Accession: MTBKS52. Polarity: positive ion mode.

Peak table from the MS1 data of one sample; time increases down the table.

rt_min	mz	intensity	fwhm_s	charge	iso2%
16.49	489.367	2.2e1	4	-	-
16.49	716.697	1.7e1	5	-	-
16.49	813.506	1.6e1	5	-	-
16.50	621.622	3.2e1	6	-	-
16.50	443.337	2.5e1	7	-	-
16.50	496.499	2.1e1	7	-	-
16.50	659.629	2.1e1	3	-	-
16.50	556.594	1.5e1	4	-	-
16.51	636.643	5.5e1	2	-	-
16.51	567.563	3.3e1	3	-	-
16.51	553.555	2.6e1	6	-	-
16.51	429.324	2.2e1	3	-	-
16.51	664.479	1.5e1	6	-	-
16.52	590.567	5.3e1	23	-	-
16.52	615.159	4.9e1	8	-	-
16.52	510.504	2.9e1	10	-	-
16.52	643.597	2.6e1	6	-	-
16.52	327.252	2.3e1	5	-	-
16.52	705.718	2.1e1	5	-	-
16.52	555.571	1.8e1	4	-	-
16.52	529.435	1.7e1	6	-	-
16.52	141.987	1.5e1	5	-	-
16.52	627.207	4.8e1	7	1	-
16.52	562.539	3.8e1	5	-	-
16.52	522.501	3.1e1	5	-	-
16.52	652.680	3.0e1	3	-	-
16.52	635.639	2.7e1	12	-	-
16.52	569.594	1.7e1	3	-	-
16.52	141.001	1.6e1	5	-	-
16.53	638.223	6.0e1	6	-	-
16.53	632.618	5.8e1	12	-	-
16.53	552.548	5.2e1	11	-	-
16.53	602.569	3.7e1	5	-	-
16.53	560.528	2.8e1	12	-	-
16.53	686.660	2.2e1	5	-	-
16.53	217.112	2.1e1	5	-	-
16.53	136.027	1.6e1	3	-	-
16.53	341.280	1.5e1	3	-	-
16.54	620.610	6.1e1	14	-	-
16.54	564.554	5.8e1	5	-	-
16.54	596.607	4.6e1	4	-	-
16.54	554.566	4.5e1	12	-	-
16.54	550.531	4.0e1	4	-	-
16.54	591.564	3.4e1	6	-	-
16.54	654.220	1.8e1	7	-	-
16.54	528.551	1.6e1	9	-	-
16.54	170.100	1.5e1	11	-	-
16.55	638.650	4.5e1	7	-	-
16.55	577.555	4.2e1	11	-	-
16.55	357.267	3.9e1	23	-	-
16.55	575.531	3.3e1	10	-	-
16.55	640.226	2.8e1	5	-	-
16.55	651.655	2.7e1	7	-	-
16.55	673.645	1.5e1	5	-	-
16.56	576.557	4.4e1	6	-	-
16.56	663.467	2.7e1	3	-	-
16.56	371.279	2.2e1	6	-	-
16.56	627.555	2.1e1	5	-	-
16.57	608.610	6.2e1	3	-	-
16.57	604.582	5.6e1	22	-	-
16.57	610.639	4.0e1	5	-	-
16.57	644.614	3.6e1	11	-	-
16.57	601.554	3.1e1	7	-	-
16.57	611.641	2.6e1	5	-	-
16.57	184.989	2.3e1	5	-	-
16.57	751.523	2.0e1	5	-	-
16.57	468.409	1.7e1	7	-	-
16.57	595.599	3.9e1	19	-	-
16.57	536.523	3.5e1	3	-	-
16.57	674.661	3.4e1	16	1	-
16.57	624.650	3.4e1	3	-	-
16.57	103.959	2.8e1	14	-	-
16.57	597.611	2.2e1	2	-	-
16.57	570.467	1.9e1	9	-	-
16.58	636.648	5.1e1	5	-	-
16.58	182.196	4.5e1	38	-	-
16.58	616.585	4.0e1	5	-	-
16.58	605.577	3.9e1	18	-	-
16.58	676.674	3.4e1	8	-	-
16.58	672.641	3.1e1	8	-	-
16.58	385.295	2.7e1	5	-	-
16.58	532.489	2.5e1	4	-	-
16.58	498.509	2.0e1	9	-	-
16.59	592.586	6.5e1	29	-	-
16.59	406.336	3.9e1	10	-	-
16.59	602.575	3.7e1	6	-	-
16.59	551.532	3.0e1	5	-	-
16.59	313.239	2.9e1	13	-	-
16.59	525.520	2.0e1	4	-	-
16.59	429.332	1.9e1	5	-	-
16.60	580.582	6.5e1	22	-	-
16.60	594.595	5.3e1	10	-	-
16.60	529.423	3.3e1	5	-	-
16.60	573.439	2.3e1	5	-	-
16.60	484.401	2.0e1	6	-	-
16.60	528.441	1.5e1	5	-	-
16.61	629.573	2.9e1	2	-	-
16.61	658.632	2.5e1	3	-	-
16.61	494.460	2.3e1	4	-	-
16.61	763.530	2.1e1	4	-	-
